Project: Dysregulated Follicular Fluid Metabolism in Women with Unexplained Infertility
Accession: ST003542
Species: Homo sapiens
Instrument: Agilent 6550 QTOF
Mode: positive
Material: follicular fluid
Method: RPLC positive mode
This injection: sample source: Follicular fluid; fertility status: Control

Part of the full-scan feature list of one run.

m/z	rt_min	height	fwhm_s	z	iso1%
243.0428	1.56	1.9e3	18	-	-
342.0492	1.56	1.8e3	18	-	-
469.0370	1.56	1.5e3	15	-	-
217.1526	1.56	1.5e3	21	-	-
395.1689	1.56	1.4e3	12	-	-
463.0291	1.56	1.1e3	15	-	-
106.0675	1.56	9.8e2	12	-	-
464.3050	1.56	9.8e2	26	-	-
232.1149	1.56	9.4e2	20	-	-
252.1418	1.56	7.8e2	21	-	-
153.0537	1.62	1.1e4	20	1	10
364.0570	1.62	9.0e3	20	1	16
292.1630	1.62	8.8e3	12	-	-
336.0627	1.62	7.8e3	20	-	-
589.3003	1.62	7.2e3	12	1	35
190.1060	1.62	4.2e3	10	-	-
187.0617	1.62	3.9e3	31	-	-
121.0274	1.62	3.5e3	36	-	-
160.0527	1.62	3.0e3	12	-	-
386.0383	1.62	2.2e3	18	-	-
127.0724	1.62	2.0e3	31	-	-
192.1216	1.62	1.9e3	18	-	-
268.1027	1.62	1.8e3	15	-	-
158.1159	1.62	1.7e3	33	-	-
290.0725	1.62	1.5e3	15	-	-
211.0164	1.62	1.5e3	12	-	-
222.1315	1.62	1.5e3	17	-	-
115.0062	1.62	1.2e3	76	-	-
148.0955	1.62	1.1e3	21	-	-
186.0663	1.62	1.0e3	46	-	-
408.0202	1.62	1.0e3	12	-	-
180.0636	1.62	9.6e2	23	-	-
179.0433	1.62	9.2e2	23	-	-
143.0320	1.62	8.9e2	25	-	-
162.0545	1.62	7.1e2	56	-	-
168.0644	1.67	6.4e3	23	-	-
199.1427	1.67	5.8e3	14	-	-
181.1319	1.67	3.9e3	14	-	-
235.1998	1.67	3.5e3	18	-	-
442.0996	1.67	2.1e3	17	-	-
178.0608	1.67	1.8e3	14	-	-
100.1116	1.67	1.7e3	19	-	-
289.0878	1.67	1.6e3	14	-	-
129.0211	1.67	1.6e3	56	-	-
112.0850	1.67	1.2e3	18	-	-
163.0738	1.67	6.7e2	22	-	-
102.0908	1.72	1.2e4	18	-	-
103.0385	1.72	5.3e3	14	-	-
157.0464	1.72	2.6e3	14	-	-
116.9943	1.72	2.4e3	120	-	-
155.0799	1.72	2.1e3	14	-	-
335.0089	1.72	1.8e3	42	-	-
194.9628	1.72	1.1e3	26	-	-
157.0160	1.72	8.2e2	77	-	-
185.1133	1.72	6.2e2	26	-	-
231.0825	1.81	1.3e4	19	-	-
148.0418	1.81	7.9e3	25	-	-
234.1317	1.81	6.8e3	16	-	-
181.0706	1.81	5.5e3	22	-	-
134.1165	1.81	5.3e3	19	-	-
301.2211	1.81	4.6e3	20	-	-
216.1216	1.81	4.5e3	19	-	-
262.1267	1.81	1.4e3	13	-	-
147.0435	1.81	1.4e3	30	-	-
131.9291	1.81	8.3e2	164	-	-
392.9675	1.81	5.5e2	70	-	-
257.0594	1.81	4.0e2	64	-	-
198.1223	1.86	1.2e4	12	-	-
203.1485	1.86	1.2e4	17	1	7
330.1528	1.86	8.6e3	17	-	-
235.1179	1.86	5.3e3	12	-	-
157.0956	1.86	4.4e3	15	-	-
321.1288	1.86	2.5e3	20	-	-
296.3034	1.86	2.1e3	15	-	-
156.1375	1.86	1.9e3	17	-	-
312.1419	1.86	1.7e3	41	-	-
124.0819	1.86	1.4e3	27	-	-
257.1947	1.86	1.3e3	17	-	-
329.1564	1.86	1.3e3	12	-	-
122.0593	1.86	1.2e3	81	-	-
226.1157	1.86	1.1e3	20	-	-
160.1801	1.86	1.1e3	24	-	-
253.0039	1.86	8.1e2	47	-	-
133.9269	1.86	6.1e2	58	-	-
171.1108	1.86	5.6e2	42	-	-
189.9906	1.86	4.8e2	33	-	-
217.0450	1.86	3.4e2	20	-	-
169.0954	1.93	5.7e3	15	-	-
233.0966	1.93	1.9e3	15	-	-
174.1114	1.93	1.8e3	38	-	-
378.1649	1.93	7.2e2	16	-	-
125.9853	1.93	4.5e2	33	-	-
156.0414	2.00	2.5e3	16	-	-
119.0275	2.00	1.7e3	160	-	-
280.0901	2.06	9.7e3	16	-	-
246.1791	2.06	1.8e3	19	-	-
251.0454	2.06	1.5e3	41	-	-
218.1364	2.06	9.8e2	46	-	-
258.1681	2.13	6.1e3	27	1	14
129.1014	2.13	2.8e3	19	-	-
177.0332	2.13	2.3e3	111	-	-
130.9786	2.13	1.7e3	263	-	-
148.1133	2.13	1.1e3	19	-	-
161.0377	2.13	4.9e2	117	-	-
177.0685	2.20	2.1e3	163	-	-
172.0960	2.20	8.1e2	43	-	-
185.1635	2.20	7.8e2	31	-	-
172.1312	2.20	5.5e2	24	-	-
151.0402	2.20	3.0e2	23	-	-
139.0720	2.27	1.3e4	27	-	-
252.1425	2.27	3.5e3	17	-	-
125.0959	2.27	3.1e3	41	-	-
251.1020	2.27	2.5e3	61	-	-
175.1421	2.27	2.5e3	36	-	-
271.1126	2.27	2.3e3	16	-	-
351.2053	2.27	2.2e3	37	-	-
396.0834	2.27	2.1e3	48	-	-
157.0806	2.27	2.0e3	48	-	-
337.1251	2.27	1.1e3	45	-	-
362.2054	2.27	1.1e3	17	-	-
273.0847	2.27	9.1e2	31	-	-
334.1822	2.27	8.3e2	23	-	-
418.0646	2.27	7.8e2	38	-	-
602.1551	2.27	7.7e2	31	-	-
224.1272	2.27	7.3e2	50	-	-
246.1333	2.27	7.2e2	17	-	-
189.1292	2.27	6.7e2	20	-	-
209.0765	2.27	6.5e2	28	-	-
192.0636	2.27	6.5e2	36	-	-
325.1393	2.27	5.2e2	20	-	-
245.1842	2.27	5.1e2	20	-	-
367.1475	2.27	4.2e2	32	-	-
274.1269	2.27	4.1e2	30	-	-
114.0656	2.32	6.5e3	37	-	-
183.0965	2.32	5.1e3	34	-	-
171.0619	2.32	4.6e3	37	-	-
116.1066	2.32	4.0e3	23	-	-
245.0978	2.32	3.5e3	23	-	-
136.0617	2.32	2.9e3	60	-	-
142.0842	2.32	2.8e3	23	-	-
254.1591	2.32	2.6e3	20	-	-
127.0730	2.32	2.4e3	40	-	-
493.2048	2.32	2.3e3	30	1	35
278.1484	2.32	2.2e3	32	-	-
128.0696	2.32	2.2e3	22	-	-
285.1413	2.32	1.7e3	17	-	-
181.0758	2.32	1.6e3	35	-	-
313.1593	2.32	1.6e3	20	-	-
124.0763	2.32	1.6e3	50	-	-
156.1004	2.32	1.4e3	43	-	-
378.1993	2.32	1.4e3	27	-	-
286.0655	2.32	1.3e3	37	-	-
453.1410	2.32	1.2e3	23	-	-
163.0372	2.32	1.2e3	37	-	-
323.0936	2.32	1.2e3	20	-	-
270.1320	2.32	1.1e3	30	-	-
102.0530	2.32	1.1e3	56	-	-
203.0796	2.32	1.0e3	60	-	-
294.1319	2.32	9.7e2	25	-	-
236.0672	2.32	9.6e2	39	-	-
213.1093	2.32	8.1e2	27	-	-
235.0715	2.32	7.5e2	31	-	-
314.1583	2.32	7.5e2	23	-	-
212.0902	2.32	7.3e2	36	-	-
328.1393	2.32	6.7e2	41	-	-
297.1373	2.32	6.4e2	37	-	-
288.1420	2.32	5.7e2	35	-	-
284.1604	2.32	5.7e2	36	-	-
249.0851	2.32	5.6e2	26	-	-
282.1324	2.32	5.1e2	41	-	-
224.0916	2.32	4.9e2	30	-	-
140.9864	2.32	4.0e2	65	-	-
137.1315	2.32	3.9e2	27	-	-
147.0241	2.32	3.8e2	39	-	-
134.0596	2.40	5.0e3	34	-	-
290.1579	2.40	3.9e3	19	-	-
127.0840	2.40	1.4e3	60	-	-
149.0631	2.40	1.2e3	20	-	-
115.0857	2.40	1.0e3	88	-	-
222.1117	2.40	1.0e3	36	-	-
182.1164	2.40	8.2e2	56	-	-
279.1529	2.40	8.1e2	39	-	-
244.1133	2.40	7.5e2	26	-	-
122.0689	2.40	6.3e2	28	-	-
360.1639	2.40	6.2e2	26	-	-
227.1290	2.40	6.2e2	44	-	-
219.0256	2.40	4.9e2	31	-	-
206.1362	2.40	4.4e2	23	-	-
385.1577	2.40	4.2e2	35	-	-
140.1060	2.40	3.9e2	45	-	-
195.0868	2.46	5.7e3	25	-	-
215.1241	2.46	3.2e3	26	-	-
192.1580	2.46	3.1e3	19	-	-
339.1623	2.46	1.0e3	26	-	-
194.0807	2.46	8.3e2	30	-	-
141.0905	2.46	7.5e2	53	-	-
362.1762	2.46	5.7e2	16	-	-
164.0917	2.46	5.7e2	38	-	-
232.1525	2.46	5.6e2	42	-	-
228.1220	2.46	5.4e2	50	-	-
